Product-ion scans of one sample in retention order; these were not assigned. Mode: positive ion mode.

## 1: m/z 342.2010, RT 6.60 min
<pre>
86.094,8
98.093,3
103.052,3
112.073,11
131.046,15
135.040,100
136.044,10
138.087,9
145.059,3
157.062,6
159.039,3
161.056,16
173.054,3
199.109,7
229.117,14
342.202,31
</pre>

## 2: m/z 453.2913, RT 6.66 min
<pre>
173.130,4
177.156,4
453.292,100
</pre>

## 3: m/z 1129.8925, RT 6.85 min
<pre>
149.128,3
223.165,3
263.195,3
323.267,4
341.279,13
342.281,4
359.289,100
360.292,24
361.295,3
</pre>

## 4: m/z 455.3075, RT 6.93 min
<pre>
177.123,5
277.212,11
335.180,5
341.203,4
413.218,6
431.239,5
432.243,4
433.256,4
449.248,11
455.306,100
</pre>

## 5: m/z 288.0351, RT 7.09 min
<pre>
135.042,1
176.028,1
184.070,3
196.033,1
201.048,1
204.019,2
204.993,1
205.031,1
217.987,1
218.033,2
219.039,1
225.036,4
225.068,2
232.011,5
233.013,1
240.001,1
248.005,1
249.009,1
250.001,1
252.055,4
253.065,2
260.003,21
261.010,4
261.999,5
273.012,1
286.021,1
288.035,100
</pre>

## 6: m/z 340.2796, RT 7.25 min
<pre>
69.067,9
95.082,32
97.099,6
105.068,9
107.079,6
109.098,20
119.079,5
120.087,6
121.098,16
133.099,18
135.112,7
137.092,9
142.155,51
143.158,11
147.112,13
149.131,5
151.146,5
154.119,37
161.128,9
172.131,27
173.131,5
182.189,6
231.089,5
245.224,13
252.264,6
263.231,9
280.259,86
281.266,19
298.268,100
299.271,21
300.276,6
321.253,5
322.269,11
337.200,15
338.205,11
340.280,53
</pre>

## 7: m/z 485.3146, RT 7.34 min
<pre>
397.265,89
398.269,22
399.272,5
483.334,7
485.317,100
</pre>

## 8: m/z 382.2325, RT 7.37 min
<pre>
81.067,4
103.052,5
123.041,4
131.045,20
135.040,100
136.045,8
149.056,4
154.119,3
161.057,14
161.129,4
166.117,3
171.078,3
187.072,4
283.165,4
311.155,6
</pre>

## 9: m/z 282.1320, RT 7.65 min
<pre>
169.079,5
181.082,6
182.080,4
186.075,4
199.074,4
200.081,17
201.088,13
206.093,5
207.090,25
208.097,24
209.105,8
213.092,7
214.096,40
215.102,60
216.109,13
219.090,5
221.104,8
222.111,100
223.117,29
228.094,6
229.118,29
231.118,22
233.103,5
234.111,10
235.099,5
243.115,20
252.120,66
253.121,7
</pre>

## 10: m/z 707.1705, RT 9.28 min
<pre>
149.042,1
184.071,3
184.886,2
223.060,3
225.060,2
266.995,2
285.012,1
299.058,1
341.023,1
343.011,1
355.066,3
356.066,1
357.068,2
427.315,2
431.076,2
707.166,100
</pre>

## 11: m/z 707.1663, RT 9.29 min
<pre>
164.920,3
184.070,4
223.059,2
281.048,2
284.809,3
286.007,2
341.017,2
355.066,2
356.074,3
357.063,3
427.311,2
707.165,100
</pre>

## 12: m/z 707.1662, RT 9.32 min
<pre>
184.070,9
184.886,6
233.174,6
299.065,8
341.016,4
356.069,8
361.018,5
524.500,5
707.163,100
</pre>

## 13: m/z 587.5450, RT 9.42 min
<pre>
184.887,3
284.819,2
299.138,10
300.143,3
301.151,5
558.013,5
585.451,2
587.546,100
</pre>

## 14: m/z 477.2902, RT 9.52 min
<pre>
91.050,7
147.115,14
184.884,8
253.038,100
254.040,25
271.055,6
309.101,61
310.106,15
365.165,31
366.170,8
415.312,4
461.258,8
</pre>

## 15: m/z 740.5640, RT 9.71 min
<pre>
73.044,3
147.063,7
148.065,3
149.042,4
164.920,2
167.053,2
221.082,8
222.077,2
225.037,2
239.092,5
281.048,23
282.048,8
283.042,2
285.809,2
299.058,16
300.064,4
301.058,2
326.961,4
341.015,7
342.011,4
343.011,3
344.972,3
355.067,6
356.067,3
359.023,8
360.027,3
400.986,2
415.037,9
416.030,2
429.088,3
430.086,2
503.105,2
616.489,2
737.555,2
738.534,2
740.564,100
</pre>

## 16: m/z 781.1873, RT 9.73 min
<pre>
149.039,2
223.061,2
224.064,2
266.993,2
268.001,2
281.047,3
282.048,2
283.046,3
285.003,2
299.058,3
300.054,2
301.059,3
342.021,2
343.012,2
355.069,8
356.065,4
357.068,9
359.027,5
360.029,2
373.096,3
429.329,5
727.459,2
781.187,100
</pre>

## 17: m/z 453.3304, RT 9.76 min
<pre>
187.034,100
188.038,15
453.331,15
</pre>

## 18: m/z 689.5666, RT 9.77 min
<pre>
319.256,5
393.296,39
394.300,9
414.298,11
429.325,40
430.333,18
601.515,10
602.513,12
687.413,15
689.569,100
</pre>

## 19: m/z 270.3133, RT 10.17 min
<pre>
148.085,5
184.205,5
186.219,42
187.219,12
270.312,100
</pre>

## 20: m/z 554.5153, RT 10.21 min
<pre>
135.113,3
205.192,3
226.952,3
247.237,11
252.267,31
253.269,9
264.266,100
265.270,20
282.276,17
283.278,6
506.488,4
518.497,3
551.626,11
552.639,4
</pre>

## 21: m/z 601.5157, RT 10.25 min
<pre>
226.949,2
264.851,2
305.240,5
319.257,8
599.509,2
601.513,100
</pre>

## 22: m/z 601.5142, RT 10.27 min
<pre>
164.921,1
226.951,1
284.813,1
305.244,5
306.246,1
319.260,10
320.263,2
601.514,100
</pre>

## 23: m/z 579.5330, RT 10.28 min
<pre>
83.084,10
95.083,12
97.062,7
97.099,13
107.083,10
109.096,9
111.079,8
111.114,22
121.098,19
123.112,9
125.093,7
135.114,33
139.108,13
149.130,25
151.147,10
153.127,10
163.147,15
165.161,5
167.142,7
169.158,6
171.136,6
177.160,15
181.157,7
191.177,8
199.169,9
205.192,7
213.182,5
247.239,84
248.246,15
265.250,80
266.254,17
297.277,33
298.280,10
320.260,9
576.503,100
577.505,39
</pre>

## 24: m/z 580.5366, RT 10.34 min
<pre>
81.068,6
83.083,11
95.083,12
97.063,8
97.098,18
107.083,11
109.098,13
111.077,9
111.115,16
121.098,28
123.114,5
125.094,10
125.130,10
135.115,41
139.109,13
143.103,6
149.130,35
150.134,8
151.145,9
153.124,14
163.146,25
165.163,9
167.141,14
177.161,14
181.158,8
191.177,12
195.172,6
205.194,6
247.239,100
248.243,18
265.250,87
266.253,15
297.276,33
298.278,9
577.505,18
578.508,6
</pre>

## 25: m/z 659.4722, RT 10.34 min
<pre>
80.945,8
82.941,4
305.240,5
319.261,7
590.516,5
592.525,82
593.526,29
601.513,100
602.519,55
603.515,9
</pre>

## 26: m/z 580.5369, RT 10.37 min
<pre>
69.068,5
81.067,5
83.083,13
93.067,6
95.083,12
97.063,7
97.099,13
107.083,13
109.099,12
111.115,13
121.098,24
123.114,9
125.093,11
129.087,5
135.114,38
137.130,6
139.110,16
149.129,32
151.146,7
153.126,9
163.145,24
165.161,6
167.141,9
177.162,14
181.157,7
191.177,11
195.172,8
205.194,5
209.188,7
247.239,100
248.243,16
265.250,84
266.253,18
297.276,33
298.278,7
577.505,18
</pre>

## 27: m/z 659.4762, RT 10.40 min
<pre>
80.944,12
82.944,4
109.098,3
163.147,4
195.134,4
319.258,6
359.290,9
409.266,3
592.525,9
593.531,7
601.515,100
602.520,49
603.525,9
</pre>

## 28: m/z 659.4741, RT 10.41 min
<pre>
80.945,12
82.943,6
149.130,4
319.258,4
359.290,3
592.524,24
593.537,8
601.516,100
602.519,39
603.524,11
</pre>

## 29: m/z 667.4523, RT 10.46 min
<pre>
319.259,9
320.077,5
601.512,84
602.519,35
603.524,5
604.532,16
606.526,6
667.452,100
</pre>

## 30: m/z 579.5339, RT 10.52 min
<pre>
71.084,7
83.083,19
95.084,16
97.063,13
97.098,14
107.084,8
109.099,17
111.077,13
111.115,9
121.099,24
123.113,9
125.093,7
125.128,9
135.115,38
136.119,6
139.110,15
149.130,26
151.146,10
153.124,5
163.146,20
167.140,12
171.134,7
177.159,10
181.156,6
191.178,17
205.193,9
209.188,7
213.184,7
247.240,100
248.242,22
265.250,75
266.256,17
297.274,21
298.280,5
576.500,19
577.504,11
</pre>

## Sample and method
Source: Homo sapiens
Mass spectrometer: maXis
Preparation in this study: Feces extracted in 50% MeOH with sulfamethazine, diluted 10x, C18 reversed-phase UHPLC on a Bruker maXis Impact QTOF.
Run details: extract: 50% methanol; treatment: no buffer; material: feces; clinical group: HIV infection with opioid and methamphetamine addiction; method: C18 RP-UHPLC, Bruker maXis Impact
Project: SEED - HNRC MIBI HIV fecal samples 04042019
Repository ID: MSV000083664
